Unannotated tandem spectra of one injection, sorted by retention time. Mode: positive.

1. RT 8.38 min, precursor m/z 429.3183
(139.1114, 6)
(150.0948, 6)
(211.0648, 10)
(271.1597, 5)
(293.1284, 8)
(317.1812, 7)
(367.1786, 10)
(385.1883, 6)
(427.2961, 6)
(429.3184, 100)

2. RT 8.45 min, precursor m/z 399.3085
(121.0629, 14)
(122.0740, 2)
(139.0910, 4)
(163.1375, 4)
(206.1681, 3)
(373.0949, 4)
(377.2716, 2)
(397.1820, 3)
(397.2992, 4)
(399.3084, 100)

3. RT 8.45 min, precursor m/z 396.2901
(121.0655, 66)
(138.0909, 36)
(177.1242, 19)
(195.1272, 22)
(246.0595, 16)
(250.9215, 19)
(311.1107, 20)
(378.3352, 20)
(386.1079, 17)
(396.2933, 100)

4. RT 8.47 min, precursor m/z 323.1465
(213.0542, 16)
(239.0698, 20)
(241.0444, 12)
(255.0631, 12)
(271.0998, 13)
(281.0776, 64)
(282.0845, 15)
(297.1086, 11)
(299.0958, 11)
(323.1474, 100)

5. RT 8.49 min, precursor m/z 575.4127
(81.0306, 4)
(345.2389, 37)
(346.2397, 7)
(349.1398, 33)
(350.1510, 6)
(441.1187, 5)
(572.3300, 4)
(573.3505, 3)
(573.4021, 6)
(575.4127, 100)

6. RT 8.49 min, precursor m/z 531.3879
(177.0540, 18)
(259.0953, 6)
(399.1276, 3)
(419.1134, 3)
(432.2475, 3)
(508.1635, 3)
(512.1486, 3)
(529.3359, 7)
(529.3898, 3)
(531.3880, 100)

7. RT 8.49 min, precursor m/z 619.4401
(405.2087, 6)
(428.6763, 5)
(503.2140, 5)
(504.2692, 11)
(529.2241, 5)
(545.2150, 8)
(573.2131, 9)
(605.2432, 11)
(617.4194, 7)
(619.4385, 100)

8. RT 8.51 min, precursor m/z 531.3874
(83.0860, 2)
(137.0559, 3)
(137.0993, 2)
(177.0542, 6)
(335.2692, 2)
(389.1685, 3)
(529.2953, 2)
(529.3484, 2)
(529.3923, 3)
(531.3868, 100)

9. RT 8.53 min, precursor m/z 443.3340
(95.0492, 2)
(123.0407, 4)
(124.0555, 3)
(131.0800, 2)
(287.7426, 2)
(304.1121, 2)
(333.0983, 2)
(407.1323, 3)
(441.3547, 2)
(443.3347, 100)

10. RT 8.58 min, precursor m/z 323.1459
(183.0802, 14)
(211.0765, 17)
(227.0688, 12)
(243.0619, 15)
(255.0679, 16)
(271.0952, 19)
(281.0780, 40)
(282.0794, 15)
(285.1095, 11)
(323.1454, 100)

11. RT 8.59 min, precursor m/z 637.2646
(377.2627, 12)
(499.2089, 11)
(517.2173, 21)
(545.2183, 33)
(565.2501, 15)
(573.2176, 13)
(619.2596, 11)
(620.2654, 19)
(635.4139, 13)
(637.2693, 100)

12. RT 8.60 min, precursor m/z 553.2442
(177.0520, 6)
(223.0951, 7)
(408.2287, 6)
(437.1983, 9)
(451.2007, 6)
(465.1781, 6)
(491.2263, 6)
(525.2418, 18)
(535.2110, 7)
(553.2455, 100)

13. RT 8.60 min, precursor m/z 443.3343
(138.0644, 3)
(165.0895, 4)
(187.0434, 3)
(193.0555, 3)
(224.0578, 4)
(237.1134, 4)
(239.0856, 4)
(314.2812, 4)
(441.3274, 7)
(443.3331, 100)

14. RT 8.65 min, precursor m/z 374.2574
(130.9990, 16)
(149.0099, 6)
(197.1195, 11)
(206.1217, 5)
(243.1471, 11)
(263.2351, 6)
(319.1932, 10)
(337.2054, 10)
(343.0758, 5)
(374.2578, 100)

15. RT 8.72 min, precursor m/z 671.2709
(263.0525, 18)
(415.2040, 20)
(441.1905, 20)
(469.1870, 17)
(569.2369, 23)
(597.2360, 100)
(598.2357, 42)
(599.2335, 36)
(669.2877, 18)
(671.2675, 80)

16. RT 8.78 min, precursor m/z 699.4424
(259.0912, 12)
(313.2740, 13)
(333.2032, 24)
(349.1400, 16)
(377.2675, 33)
(531.2354, 18)
(591.2627, 44)
(592.2599, 20)
(697.4340, 54)
(699.4426, 100)

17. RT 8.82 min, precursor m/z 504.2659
(158.9938, 31)
(229.0851, 36)
(251.0685, 31)
(259.0906, 29)
(281.0728, 39)
(455.2263, 98)
(455.7318, 100)
(501.2745, 32)
(501.3535, 75)
(502.3585, 47)

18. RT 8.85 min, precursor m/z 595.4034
(209.0803, 3)
(245.1085, 2)
(269.1961, 2)
(317.1793, 100)
(318.1818, 23)
(319.1829, 3)
(335.1898, 73)
(336.1946, 13)
(593.3846, 3)
(593.4120, 3)

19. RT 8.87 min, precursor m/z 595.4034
(287.0499, 4)
(317.1780, 100)
(318.1819, 15)
(319.1902, 8)
(335.1895, 72)
(336.1970, 22)
(350.1455, 5)
(547.5933, 5)
(592.8964, 4)
(593.3662, 16)

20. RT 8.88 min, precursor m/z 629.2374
(349.1411, 11)
(350.1701, 8)
(524.2256, 10)
(540.2462, 7)
(553.2205, 100)
(554.2231, 38)
(597.2161, 10)
(609.2207, 9)
(627.2444, 9)
(629.2391, 57)

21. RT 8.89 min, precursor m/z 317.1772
(100.1191, 13)
(115.0729, 15)
(214.0787, 15)
(243.1150, 15)
(259.0957, 38)
(270.0192, 14)
(296.0826, 14)
(299.0946, 14)
(306.1082, 14)
(317.1759, 100)

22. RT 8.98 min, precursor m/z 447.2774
(151.0733, 17)
(155.0089, 8)
(165.0838, 5)
(183.0414, 21)
(187.1106, 5)
(205.1442, 5)
(370.9402, 5)
(445.2302, 8)
(445.3204, 8)
(447.2716, 100)

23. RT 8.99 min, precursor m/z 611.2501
(349.1411, 6)
(350.1449, 13)
(447.2127, 4)
(510.2251, 8)
(567.2613, 4)
(569.2391, 39)
(570.2454, 14)
(608.2601, 12)
(609.2660, 11)
(611.2522, 100)

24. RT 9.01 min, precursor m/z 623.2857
(463.2136, 10)
(475.2137, 14)
(476.2158, 14)
(477.2301, 19)
(550.2583, 100)
(551.2609, 43)
(579.2971, 72)
(580.2988, 22)
(621.2704, 12)
(623.2838, 97)

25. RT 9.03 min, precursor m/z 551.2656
(377.1738, 8)
(433.2083, 11)
(435.2180, 8)
(451.2433, 8)
(460.2304, 9)
(503.2369, 9)
(521.2506, 10)
(533.2472, 15)
(549.2455, 52)
(551.2658, 100)

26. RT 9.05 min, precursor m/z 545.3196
(91.0534, 25)
(412.3076, 8)
(433.1973, 9)
(449.2654, 8)
(503.2431, 11)
(521.2548, 11)
(542.3146, 16)
(543.2897, 9)
(543.3423, 14)
(545.3189, 100)

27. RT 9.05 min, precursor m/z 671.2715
(349.1409, 62)
(495.2026, 30)
(537.2104, 42)
(597.2284, 32)
(598.2481, 26)
(623.2470, 26)
(625.2356, 100)
(627.2764, 51)
(651.2781, 26)
(671.2778, 34)

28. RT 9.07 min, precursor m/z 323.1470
(239.0665, 11)
(241.0483, 20)
(243.1010, 9)
(255.0618, 14)
(269.0831, 9)
(271.0921, 13)
(281.0794, 54)
(282.0825, 9)
(297.1151, 21)
(323.1444, 100)

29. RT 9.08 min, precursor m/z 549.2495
(405.2058, 11)
(419.2247, 5)
(420.2302, 8)
(421.2325, 7)
(433.2022, 8)
(503.2452, 8)
(521.2574, 19)
(522.2587, 9)
(546.3959, 10)
(549.2498, 100)

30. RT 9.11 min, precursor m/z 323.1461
(239.0733, 19)
(241.0491, 25)
(281.0766, 62)
(282.0776, 26)
(285.1096, 15)
(297.1143, 15)
(299.0901, 18)
(321.1419, 11)
(321.2472, 16)
(323.1473, 100)

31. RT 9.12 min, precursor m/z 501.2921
(91.0524, 8)
(136.9277, 5)
(164.9617, 6)
(243.1084, 6)
(259.0939, 10)
(289.1368, 6)
(498.2903, 10)
(499.2537, 6)
(499.3407, 24)
(501.2928, 100)

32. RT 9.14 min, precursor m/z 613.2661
(83.0865, 22)
(309.1787, 32)
(355.1891, 34)
(503.2650, 24)
(536.2416, 35)
(571.2336, 26)
(610.2850, 100)
(611.3467, 42)
(611.3796, 37)
(613.2681, 90)

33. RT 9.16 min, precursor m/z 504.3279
(133.0811, 5)
(281.0797, 6)
(299.0872, 5)
(347.1497, 9)
(364.1541, 10)
(365.1597, 9)
(500.7816, 5)
(501.3434, 62)
(502.3415, 22)
(504.3260, 100)

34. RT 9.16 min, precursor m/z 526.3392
(113.1335, 25)
(117.0970, 25)
(137.0628, 26)
(265.0813, 41)
(267.0912, 40)
(281.0775, 27)
(308.1546, 24)
(325.1992, 20)
(507.4046, 23)
(526.3424, 100)

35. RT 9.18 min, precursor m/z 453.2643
(135.1152, 6)
(136.0485, 13)
(229.0887, 7)
(285.0753, 11)
(331.2141, 10)
(421.3524, 6)
(451.1815, 6)
(451.2368, 9)
(451.3315, 9)
(453.2655, 100)

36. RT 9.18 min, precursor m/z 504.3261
(109.0996, 12)
(146.0581, 13)
(182.9707, 15)
(293.2588, 13)
(363.2955, 11)
(462.2349, 16)
(465.3330, 14)
(501.3647, 100)
(502.3729, 56)
(504.3264, 67)

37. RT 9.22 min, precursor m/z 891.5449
(170.0915, 1)
(261.1087, 2)
(333.1551, 1)
(350.2579, 2)
(515.3943, 2)
(553.2962, 2)
(657.3510, 2)
(887.5903, 3)
(888.5925, 3)
(891.5458, 100)

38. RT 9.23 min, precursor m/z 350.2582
(123.0788, 9)
(130.9981, 11)
(179.0609, 6)
(223.0394, 8)
(229.0865, 6)
(240.1507, 9)
(295.1902, 10)
(313.2016, 11)
(331.2146, 16)
(350.2587, 100)

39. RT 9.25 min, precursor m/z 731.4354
(259.0960, 3)
(331.2137, 3)
(403.1982, 3)
(450.2360, 4)
(453.2101, 10)
(454.2067, 2)
(471.3483, 4)
(519.2950, 8)
(728.4173, 4)
(731.4343, 100)

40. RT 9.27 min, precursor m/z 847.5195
(170.0890, 2)
(217.0870, 2)
(287.1454, 3)
(313.2780, 2)
(349.1600, 2)
(519.4101, 2)
(808.0093, 2)
(844.4857, 2)
(845.4966, 3)
(847.5186, 100)

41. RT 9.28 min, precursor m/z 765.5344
(89.0588, 1)
(219.0246, 1)
(259.1009, 1)
(281.1098, 1)
(437.1921, 1)
(441.1253, 1)
(441.3412, 1)
(479.2490, 1)
(531.2426, 1)
(765.5339, 100)

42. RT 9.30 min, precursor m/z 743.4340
(93.0686, 1)
(247.1313, 1)
(465.2104, 6)
(466.2122, 3)
(519.2939, 10)
(520.2902, 4)
(605.2317, 1)
(740.9173, 1)
(741.4263, 1)
(743.4346, 100)

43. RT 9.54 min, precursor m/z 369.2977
(81.0695, 11)
(97.0996, 8)
(139.0391, 11)
(193.0880, 8)
(349.2360, 10)
(358.7288, 14)
(367.1239, 8)
(367.1815, 10)
(367.7026, 14)
(369.2987, 100)

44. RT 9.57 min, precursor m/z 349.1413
(93.0701, 6)
(112.9680, 6)
(134.1081, 7)
(196.0991, 6)
(229.0808, 6)
(315.1161, 6)
(340.9232, 7)
(347.1503, 8)
(347.1807, 5)
(349.1431, 100)

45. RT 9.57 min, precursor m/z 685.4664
(333.2012, 5)
(351.2140, 17)
(352.2256, 6)
(510.3357, 5)
(682.3195, 5)
(682.4304, 14)
(682.5031, 77)
(683.4455, 32)
(683.5078, 55)
(685.4669, 100)

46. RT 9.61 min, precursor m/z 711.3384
(384.1666, 17)
(412.1670, 32)
(458.2111, 33)
(517.2290, 14)
(591.2612, 100)
(592.2618, 46)
(619.2520, 39)
(620.2615, 22)
(665.2925, 48)
(711.3383, 98)

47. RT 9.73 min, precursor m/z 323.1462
(239.0696, 46)
(243.0701, 26)
(253.0858, 43)
(255.0662, 30)
(271.0934, 28)
(281.0796, 79)
(285.1098, 25)
(297.1124, 24)
(299.0957, 43)
(323.1436, 100)

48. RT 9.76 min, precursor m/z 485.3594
(127.0715, 4)
(147.1158, 4)
(259.1112, 8)
(423.2882, 5)
(465.3804, 6)
(483.1809, 5)
(483.2450, 6)
(483.2853, 6)
(483.3490, 8)
(485.3566, 100)

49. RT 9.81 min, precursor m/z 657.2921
(481.2242, 61)
(497.2566, 34)
(523.2318, 48)
(524.2416, 45)
(541.2441, 31)
(611.2537, 100)
(612.2549, 68)
(613.2996, 69)
(614.3071, 25)
(657.3018, 81)

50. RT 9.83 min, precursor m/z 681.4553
(379.1909, 6)
(561.2212, 7)
(593.2683, 8)
(606.2429, 8)
(607.2681, 6)
(637.2473, 6)
(679.3232, 7)
(679.4028, 11)
(679.4442, 15)
(681.4531, 100)

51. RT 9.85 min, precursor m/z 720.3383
(475.2013, 9)
(517.2489, 12)
(532.2711, 9)
(545.2410, 23)
(546.2424, 10)
(547.2557, 9)
(560.2619, 29)
(661.3265, 100)
(662.3251, 37)
(720.3384, 97)

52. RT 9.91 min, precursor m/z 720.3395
(545.2413, 14)
(546.2454, 8)
(560.2625, 19)
(561.2601, 8)
(633.3254, 7)
(646.3065, 7)
(661.3249, 77)
(662.3270, 32)
(663.3355, 9)
(720.3392, 100)

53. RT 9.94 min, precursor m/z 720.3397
(517.2403, 9)
(545.2405, 14)
(560.2641, 18)
(561.2694, 10)
(632.3100, 7)
(646.3041, 13)
(661.3268, 81)
(662.3304, 37)
(663.3276, 9)
(720.3382, 100)

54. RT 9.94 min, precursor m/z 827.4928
(195.1025, 3)
(243.0644, 3)
(275.2010, 3)
(519.2921, 7)
(521.3155, 3)
(549.2704, 13)
(550.2814, 3)
(823.4703, 3)
(825.5295, 4)
(827.4923, 100)

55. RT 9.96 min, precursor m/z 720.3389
(517.2390, 9)
(545.2402, 15)
(546.2498, 8)
(560.2645, 17)
(633.3321, 9)
(646.3028, 14)
(661.3257, 96)
(662.3318, 41)
(663.3313, 13)
(720.3397, 100)

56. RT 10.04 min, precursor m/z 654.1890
(494.0965, 17)
(494.1508, 47)
(495.1522, 19)
(496.1517, 16)
(506.1167, 16)
(594.1705, 100)
(595.1733, 30)
(596.1648, 52)
(615.2593, 14)
(654.1916, 40)

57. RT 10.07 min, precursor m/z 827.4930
(171.1010, 1)
(243.0852, 2)
(291.2010, 1)
(331.1864, 2)
(519.2925, 10)
(520.2967, 2)
(549.2667, 13)
(550.2724, 2)
(551.2843, 1)
(827.4915, 100)

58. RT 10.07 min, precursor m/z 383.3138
(215.0336, 1)
(257.0770, 1)
(265.1418, 1)
(271.0942, 2)
(313.1409, 11)
(321.1653, 1)
(379.0688, 1)
(381.1946, 2)
(381.2981, 2)
(383.3130, 100)

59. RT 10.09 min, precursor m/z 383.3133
(207.1781, 2)
(257.0839, 4)
(271.0956, 5)
(313.1412, 16)
(314.1496, 4)
(347.3263, 3)
(381.2068, 4)
(381.2995, 7)
(381.3457, 2)
(383.3139, 100)

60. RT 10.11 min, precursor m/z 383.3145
(257.0836, 12)
(313.1447, 40)
(314.1430, 9)
(363.3236, 7)
(380.8669, 5)
(381.1676, 6)
(381.2092, 7)
(381.2610, 8)
(381.3014, 28)
(383.3141, 100)

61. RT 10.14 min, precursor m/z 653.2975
(421.2268, 7)
(465.2169, 9)
(479.2465, 9)
(493.2654, 27)
(537.2482, 25)
(551.2557, 8)
(565.2817, 12)
(566.2900, 45)
(567.2915, 15)
(653.2986, 100)

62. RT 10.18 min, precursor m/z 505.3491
(229.1412, 5)
(241.1211, 6)
(251.0644, 10)
(257.1045, 5)
(259.0899, 6)
(281.0721, 15)
(465.3272, 13)
(474.3479, 6)
(503.3652, 10)
(505.3502, 100)

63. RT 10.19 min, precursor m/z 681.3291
(487.2076, 14)
(502.2278, 11)
(547.2381, 12)
(554.5193, 17)
(575.2631, 100)
(576.2694, 43)
(603.2606, 13)
(635.2849, 83)
(636.2902, 51)
(681.3338, 21)

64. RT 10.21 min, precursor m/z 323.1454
(155.0859, 12)
(183.0802, 16)
(211.0746, 17)
(239.0662, 12)
(241.0525, 15)
(255.0648, 12)
(281.0791, 51)
(285.1093, 14)
(297.1154, 21)
(323.1472, 100)

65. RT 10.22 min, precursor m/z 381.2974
(215.0309, 6)
(229.0809, 8)
(257.0790, 16)
(271.0945, 6)
(313.1440, 59)
(314.1473, 12)
(338.3456, 6)
(362.2950, 5)
(379.1766, 6)
(381.2998, 100)

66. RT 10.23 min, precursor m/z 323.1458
(209.0737, 11)
(227.0680, 13)
(239.0753, 20)
(241.0504, 28)
(255.0647, 14)
(259.0963, 14)
(271.0969, 15)
(281.0771, 57)
(297.1110, 33)
(323.1456, 100)

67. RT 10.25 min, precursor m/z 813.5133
(184.9480, 4)
(186.9520, 5)
(259.0961, 4)
(519.2855, 17)
(520.2932, 4)
(535.2888, 6)
(536.2848, 7)
(766.5465, 6)
(809.4941, 4)
(813.5150, 100)

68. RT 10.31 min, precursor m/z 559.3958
(78.0783, 7)
(104.0678, 7)
(259.0945, 7)
(262.1480, 8)
(281.1701, 13)
(332.2934, 11)
(350.6832, 9)
(557.2216, 14)
(557.3744, 10)
(559.3923, 100)

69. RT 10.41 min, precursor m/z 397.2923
(105.0571, 5)
(109.0625, 5)
(123.0440, 5)
(127.0656, 5)
(174.0997, 5)
(178.0951, 6)
(209.0175, 7)
(395.1910, 7)
(395.2991, 10)
(397.2939, 100)

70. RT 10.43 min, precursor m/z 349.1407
(109.1022, 8)
(151.0307, 6)
(168.9693, 7)
(191.1846, 6)
(243.0891, 8)
(245.0871, 6)
(245.9623, 7)
(290.2230, 8)
(327.0833, 6)
(349.1421, 100)

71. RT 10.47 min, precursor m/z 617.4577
(165.0884, 15)
(244.1501, 13)
(259.2002, 14)
(538.2263, 20)
(539.2405, 23)
(614.2407, 36)
(615.2858, 24)
(615.3870, 33)
(615.4319, 29)
(617.4606, 100)

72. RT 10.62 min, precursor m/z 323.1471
(183.0859, 19)
(211.0824, 14)
(239.0653, 13)
(239.0886, 13)
(241.0503, 34)
(253.0893, 13)
(255.0651, 15)
(261.8989, 17)
(297.1103, 22)
(323.1446, 100)

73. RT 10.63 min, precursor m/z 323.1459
(119.0832, 14)
(155.0853, 22)
(211.0738, 12)
(241.0513, 22)
(255.0634, 19)
(271.0980, 21)
(281.0762, 77)
(290.1903, 18)
(297.1111, 20)
(323.1490, 100)

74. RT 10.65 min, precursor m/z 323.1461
(239.0665, 26)
(253.0808, 13)
(255.0607, 14)
(267.0710, 13)
(271.0972, 23)
(281.0819, 42)
(290.6991, 13)
(297.1117, 17)
(321.2459, 19)
(323.1437, 100)

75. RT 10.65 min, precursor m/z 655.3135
(327.1620, 12)
(477.2203, 16)
(577.2773, 15)
(578.2856, 17)
(613.3041, 47)
(614.3119, 22)
(651.3127, 26)
(652.3082, 34)
(653.2988, 32)
(655.3110, 100)

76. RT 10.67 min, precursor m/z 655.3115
(451.2117, 20)
(465.2230, 33)
(503.2533, 19)
(549.2831, 35)
(550.2852, 25)
(566.2900, 21)
(578.2751, 30)
(652.3152, 62)
(653.2965, 100)
(655.3074, 39)

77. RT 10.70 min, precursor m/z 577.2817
(419.2168, 8)
(420.2274, 9)
(421.2359, 10)
(433.2026, 11)
(460.2230, 11)
(461.2301, 9)
(549.2853, 15)
(561.2885, 37)
(562.2889, 14)
(577.2810, 100)

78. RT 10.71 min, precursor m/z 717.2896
(379.2527, 6)
(580.2715, 5)
(612.2330, 5)
(629.2867, 10)
(630.2823, 27)
(631.2966, 6)
(713.4916, 9)
(714.4982, 9)
(715.4944, 9)
(717.2913, 100)

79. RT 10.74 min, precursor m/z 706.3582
(461.2144, 9)
(503.2776, 11)
(531.2653, 11)
(546.2819, 10)
(547.2871, 12)
(632.3171, 8)
(647.3465, 100)
(648.3492, 47)
(649.3460, 10)
(706.3647, 61)

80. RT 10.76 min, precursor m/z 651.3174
(407.2225, 32)
(476.2273, 26)
(522.4220, 49)
(559.2742, 28)
(575.2680, 29)
(578.2905, 73)
(579.2997, 26)
(607.3188, 42)
(649.3011, 46)
(651.3208, 100)

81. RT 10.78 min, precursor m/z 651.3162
(447.2191, 11)
(474.2032, 10)
(475.2101, 15)
(477.2298, 9)
(521.4215, 8)
(522.4258, 18)
(575.2661, 85)
(576.2691, 39)
(578.2833, 20)
(649.3017, 100)

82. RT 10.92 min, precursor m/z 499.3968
(138.0654, 3)
(169.1295, 3)
(195.1010, 5)
(239.0847, 3)
(265.1434, 3)
(330.2910, 3)
(496.3286, 4)
(497.2411, 8)
(497.3656, 11)
(499.3971, 100)

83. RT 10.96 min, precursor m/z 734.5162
(280.2607, 5)
(570.5065, 20)
(571.5065, 7)
(572.5205, 6)
(630.2651, 5)
(731.3021, 16)
(731.5329, 6)
(732.3105, 11)
(732.5144, 5)
(734.5201, 100)

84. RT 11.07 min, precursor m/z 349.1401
(111.0012, 6)
(119.0851, 6)
(139.9988, 5)
(173.1300, 8)
(233.1188, 8)
(255.2748, 6)
(261.1481, 10)
(347.1953, 7)
(347.2944, 5)
(349.1434, 100)

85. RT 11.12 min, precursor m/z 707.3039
(175.1321, 20)
(575.2965, 20)
(603.2994, 28)
(663.3147, 75)
(664.3080, 21)
(703.5256, 35)
(704.5270, 26)
(705.4608, 17)
(705.5147, 25)
(707.3075, 100)

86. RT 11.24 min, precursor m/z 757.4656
(137.0603, 31)
(249.1847, 16)
(277.1783, 39)
(313.2705, 17)
(314.2778, 11)
(335.2584, 19)
(613.4478, 100)
(614.4490, 45)
(631.4557, 26)
(632.4624, 13)

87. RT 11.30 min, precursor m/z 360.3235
(106.0844, 9)
(109.0974, 10)
(157.1567, 9)
(179.1844, 15)
(229.0875, 10)
(295.2268, 11)
(309.0949, 10)
(318.9957, 11)
(358.3684, 22)
(360.3249, 100)

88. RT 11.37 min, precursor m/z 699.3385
(509.2592, 12)
(525.2838, 14)
(551.2665, 13)
(573.4876, 36)
(625.3001, 13)
(653.2972, 100)
(654.2988, 42)
(655.3533, 49)
(656.3505, 17)
(699.3384, 89)

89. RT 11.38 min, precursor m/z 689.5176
(251.0669, 6)
(297.1364, 5)
(349.1389, 5)
(351.1541, 4)
(429.3228, 4)
(686.5233, 4)
(687.3932, 8)
(687.4325, 5)
(687.5077, 13)
(689.5182, 100)

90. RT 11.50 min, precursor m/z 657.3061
(165.0932, 2)
(229.0836, 6)
(230.1223, 2)
(335.1771, 2)
(349.2198, 2)
(539.2364, 4)
(585.2820, 2)
(655.3922, 2)
(655.4536, 3)
(657.3054, 100)

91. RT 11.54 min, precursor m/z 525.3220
(95.0857, 2)
(123.0417, 2)
(137.0514, 2)
(159.1154, 2)
(163.0729, 2)
(192.0723, 2)
(483.3528, 2)
(523.2767, 2)
(523.3669, 3)
(525.3212, 100)

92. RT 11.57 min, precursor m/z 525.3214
(109.1054, 1)
(121.0621, 2)
(125.0967, 2)
(179.0650, 2)
(482.3634, 2)
(483.3498, 2)
(502.2393, 2)
(523.2466, 2)
(523.3113, 2)
(525.3195, 100)

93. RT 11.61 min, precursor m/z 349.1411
(83.0855, 9)
(109.0980, 11)
(151.0393, 8)
(159.9665, 6)
(179.1366, 6)
(233.1092, 7)
(263.1747, 9)
(347.0920, 9)
(347.3645, 7)
(349.1416, 100)

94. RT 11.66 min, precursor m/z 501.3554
(229.0501, 1)
(259.0944, 1)
(375.2869, 16)
(375.3588, 1)
(376.2881, 8)
(377.2915, 3)
(499.2506, 1)
(499.3381, 1)
(499.3729, 2)
(501.3569, 100)

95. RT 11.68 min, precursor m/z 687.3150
(527.2202, 17)
(542.2255, 34)
(641.2751, 9)
(642.2755, 24)
(643.2957, 16)
(644.3052, 12)
(684.4769, 15)
(684.9747, 12)
(685.4862, 14)
(687.3236, 100)

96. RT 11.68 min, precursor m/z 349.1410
(90.9736, 8)
(198.1984, 5)
(208.0951, 6)
(223.1490, 6)
(237.1104, 11)
(284.1310, 6)
(293.2148, 5)
(333.0750, 5)
(347.1844, 12)
(349.1423, 100)

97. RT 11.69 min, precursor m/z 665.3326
(485.2307, 13)
(503.2357, 18)
(559.2692, 40)
(560.2775, 17)
(587.2621, 12)
(619.2941, 28)
(620.2928, 17)
(662.4601, 15)
(663.4610, 13)
(665.3332, 100)

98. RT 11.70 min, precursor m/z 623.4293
(119.0855, 10)
(183.0398, 10)
(313.2788, 10)
(460.2210, 10)
(461.2312, 11)
(497.4216, 100)
(498.4329, 43)
(561.2864, 11)
(562.2928, 9)
(621.3064, 53)

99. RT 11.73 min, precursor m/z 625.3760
(313.2769, 5)
(422.2462, 4)
(497.4173, 60)
(498.4225, 17)
(578.2836, 6)
(622.0238, 5)
(622.3147, 9)
(623.3239, 25)
(623.4897, 4)
(625.3746, 100)

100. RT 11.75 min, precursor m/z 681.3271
(421.2360, 12)
(479.2436, 12)
(503.2453, 92)
(504.2468, 22)
(549.2808, 43)
(550.2870, 14)
(593.2764, 81)
(594.2763, 37)
(635.2706, 12)
(681.3270, 100)

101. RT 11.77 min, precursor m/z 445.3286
(107.0849, 6)
(125.1335, 6)
(139.0734, 5)
(167.0731, 7)
(175.1454, 5)
(179.0712, 7)
(399.2823, 14)
(429.3666, 5)
(443.3802, 5)
(445.3281, 100)

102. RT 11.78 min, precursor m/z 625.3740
(95.0844, 2)
(275.2021, 2)
(497.4193, 39)
(498.4287, 8)
(499.4246, 3)
(609.4519, 5)
(622.0342, 5)
(622.3070, 7)
(623.3202, 5)
(625.3747, 100)

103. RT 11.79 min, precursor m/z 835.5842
(302.1959, 4)
(573.4850, 4)
(671.5328, 63)
(672.5399, 28)
(673.5380, 6)
(831.5562, 5)
(832.5796, 4)
(833.5659, 15)
(833.6436, 9)
(835.5851, 100)

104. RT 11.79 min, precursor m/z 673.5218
(195.0989, 4)
(229.0766, 4)
(345.2363, 6)
(349.1438, 14)
(350.1570, 4)
(433.0846, 4)
(656.5322, 4)
(671.3600, 6)
(671.4863, 24)
(673.5226, 100)

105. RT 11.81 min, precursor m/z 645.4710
(213.1114, 12)
(227.0892, 13)
(335.2110, 18)
(349.1382, 14)
(389.2272, 15)
(421.2440, 12)
(497.4176, 13)
(643.4412, 28)
(643.5140, 18)
(645.4742, 100)

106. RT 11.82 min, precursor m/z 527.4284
(175.1409, 3)
(237.1106, 3)
(283.2665, 3)
(351.7922, 3)
(484.3489, 4)
(485.3595, 8)
(525.2219, 5)
(525.3047, 6)
(525.4377, 3)
(527.4269, 100)

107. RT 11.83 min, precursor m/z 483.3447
(95.0851, 16)
(181.0833, 24)
(195.0944, 15)
(251.0725, 17)
(277.1079, 16)
(399.3177, 16)
(400.3193, 21)
(481.2771, 27)
(481.3703, 19)
(483.3483, 100)

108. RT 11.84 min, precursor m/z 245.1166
(124.0881, 15)
(131.0485, 17)
(135.9711, 6)
(148.0879, 6)
(177.0496, 9)
(187.0332, 9)
(189.0564, 44)
(190.0576, 17)
(219.1121, 7)
(245.1180, 100)

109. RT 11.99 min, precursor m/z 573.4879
(93.0684, 13)
(95.0458, 8)
(97.1000, 11)
(121.1013, 10)
(137.0547, 7)
(179.0654, 7)
(225.1182, 6)
(552.5195, 9)
(571.4701, 11)
(573.4906, 100)

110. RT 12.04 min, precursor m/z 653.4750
(137.0601, 7)
(195.1017, 7)
(282.2767, 7)
(317.2057, 16)
(373.2275, 9)
(524.4390, 10)
(526.3958, 7)
(650.4883, 8)
(651.4594, 60)
(653.4705, 100)

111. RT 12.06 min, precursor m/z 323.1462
(211.0731, 18)
(217.0518, 16)
(237.1069, 18)
(239.0715, 32)
(241.0518, 33)
(255.0632, 19)
(263.1270, 14)
(281.0770, 36)
(282.0833, 15)
(323.1469, 100)

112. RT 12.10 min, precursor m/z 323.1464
(183.0799, 17)
(237.1117, 12)
(239.0692, 22)
(241.0489, 33)
(255.0652, 29)
(271.0954, 39)
(281.0787, 51)
(285.1094, 19)
(285.1385, 15)
(323.1442, 100)

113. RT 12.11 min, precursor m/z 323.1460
(213.0506, 13)
(225.0912, 13)
(239.0733, 14)
(241.0538, 22)
(255.0642, 19)
(281.0772, 56)
(282.0849, 14)
(285.1126, 17)
(297.1142, 18)
(323.1461, 100)

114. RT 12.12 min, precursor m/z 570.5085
(123.0393, 20)
(223.0936, 20)
(280.2619, 47)
(284.2944, 32)
(552.4902, 44)
(553.5123, 21)
(567.3938, 31)
(568.4269, 30)
(568.5651, 44)
(570.5112, 100)

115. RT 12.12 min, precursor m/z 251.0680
(83.0212, 62)
(116.9478, 62)
(139.9803, 98)
(174.9703, 60)
(193.0837, 87)
(195.0708, 85)
(205.1214, 64)
(228.1741, 93)
(249.1830, 60)
(251.0656, 100)

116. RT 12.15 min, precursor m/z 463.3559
(97.1010, 23)
(123.1190, 24)
(137.0598, 22)
(159.1163, 18)
(189.1628, 14)
(190.9925, 14)
(193.0813, 13)
(403.3518, 16)
(461.3650, 14)
(463.3579, 100)

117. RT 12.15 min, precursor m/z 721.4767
(148.9967, 37)
(281.0799, 12)
(463.3515, 22)
(595.4668, 12)
(597.4839, 29)
(599.5067, 55)
(600.5031, 12)
(719.4496, 13)
(719.5338, 16)
(721.4820, 100)

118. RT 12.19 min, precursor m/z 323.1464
(239.0684, 13)
(241.0477, 13)
(241.0878, 11)
(255.0710, 14)
(271.0952, 22)
(281.0757, 26)
(285.1101, 17)
(297.1100, 11)
(321.1670, 11)
(323.1447, 100)

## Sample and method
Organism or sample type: Citrus sinensis
Mass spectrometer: maXis 4G
Preparation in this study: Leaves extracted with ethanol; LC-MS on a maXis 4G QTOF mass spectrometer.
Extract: ethanol
Material: leaf
Method: maXis 4G LC-MS
Title: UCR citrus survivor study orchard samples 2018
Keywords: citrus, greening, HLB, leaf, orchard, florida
